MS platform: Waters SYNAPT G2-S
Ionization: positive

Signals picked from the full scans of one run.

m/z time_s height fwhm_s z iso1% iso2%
177.0037 614 6.8e2 25 - - -
140.9672 614 6.4e2 33 - - -
283.1742 614 6.1e2 93 - - -
222.1331 614 5.8e2 56 - - -
159.1135 614 5.3e2 48 - - -
149.0601 614 4.6e2 45 - - -
290.1724 614 4.5e2 41 - - -
127.0725 614 4.2e2 28 - - -
210.1569 614 3.5e2 36 - - -
225.1587 614 3.5e2 56 - - -
166.0862 614 3.2e2 45 - - -
285.3342 614 2.8e2 78 - - -
722.5042 619 9.1e2 56 - - -
170.9770 619 7.6e2 17 - - -
297.0246 619 5.7e2 33 - - -
271.2009 619 3.6e2 45 - - -
201.1227 619 2.9e2 40 - - -
520.3303 619 2.7e2 33 - - -
225.1455 619 2.5e2 25 - - -
384.2218 619 2.4e2 53 - - -
515.5321 622 4.9e2 40 - - -
204.1134 622 4.6e2 109 - - -
459.2830 622 3.2e2 37 - - -
237.1565 622 3.1e2 28 - - -
275.1071 622 3.0e2 52 - - -
283.0495 627 7.3e2 16 - - -
356.8549 630 8.5e2 15 - - -
173.0785 630 8.1e2 37 - - -
305.1561 630 7.6e2 57 - - -
326.3775 630 7.5e2 105 - - -
290.8847 630 6.8e2 20 - - -
396.8470 630 6.5e2 20 - - -
335.1672 630 6.2e2 60 - - -
332.8949 630 4.9e2 20 - - -
215.1266 630 4.8e2 37 - - -
228.1021 630 3.6e2 70 - - -
354.2833 630 3.4e2 41 - - -
250.8931 630 3.4e2 20 - - -
261.1959 630 2.9e2 25 - - -
441.2952 634 5.6e2 80 - - -
502.8138 634 5.5e2 15 - - -
379.1938 634 4.4e2 65 - - -
203.1384 639 6.8e2 25 - - -
429.3174 639 5.5e2 43 - - -
115.0394 639 4.2e2 17 - - -
207.1484 639 4.0e2 37 - - -
349.1826 639 3.8e2 20 - - -
369.3812 639 2.6e2 33 - - -
221.0851 642 6.1e2 73 - - -
250.1250 642 4.3e2 28 - - -
337.1029 642 3.8e2 68 - - -
223.0635 642 3.6e2 206 - - -
493.3862 642 3.1e2 53 - - -
335.1253 647 9.3e2 56 - - -
327.2001 647 7.4e2 116 - - -
164.0923 647 3.6e2 48 - - -
327.0768 647 3.5e2 116 - - -
613.1797 650 8.3e2 141 - - -
365.1360 650 6.9e2 40 - - -
722.5110 650 6.0e2 28 - - -
178.0593 650 5.8e2 53 - - -
203.0530 650 4.7e2 33 - - -
192.1384 650 4.4e2 229 - - -
358.2118 650 4.0e2 20 - - -
710.2048 650 3.6e2 60 - - -
179.0356 650 3.6e2 32 - - -
253.1432 650 2.7e2 32 - - -
296.2939 655 6.6e2 76 - - -
250.1297 655 6.3e2 50 - - -
351.1791 655 5.4e2 25 - - -
309.1859 655 4.9e2 48 - - -
211.9129 655 3.9e2 89 - - -
153.8601 655 3.8e2 89 - - -
564.3562 655 3.2e2 53 - - -
359.1241 659 5.3e2 93 - - -
338.1805 659 4.3e2 16 - - -
306.3066 659 4.1e2 60 - - -
427.3892 659 3.8e2 234 - - -
486.4969 659 3.8e2 32 - - -
310.1483 662 7.2e2 15 - - -
248.1610 662 6.3e2 60 - - -
441.3012 662 4.6e2 68 - - -
146.0939 662 2.5e2 45 - - -
836.2176 667 6.5e2 28 - - -
242.2847 667 3.9e2 129 - - -
307.0489 667 3.7e2 28 - - -
224.1660 667 3.3e2 23 - - -
764.2233 667 3.2e2 25 - - -
168.0475 667 2.8e2 36 - - -
178.1225 667 2.7e2 33 - - -
170.1367 670 6.3e2 53 - - -
752.2336 670 5.5e2 105 - - -
225.1589 670 4.0e2 25 - - -
297.0450 670 3.5e2 164 - - -
269.2659 670 3.0e2 40 - - -
723.5161 670 2.7e2 35 - - -
206.6538 675 7.1e2 116 - - -
340.1601 675 6.9e2 21 - - -
445.2658 675 4.5e2 85 - - -
801.2401 675 4.2e2 166 - - -
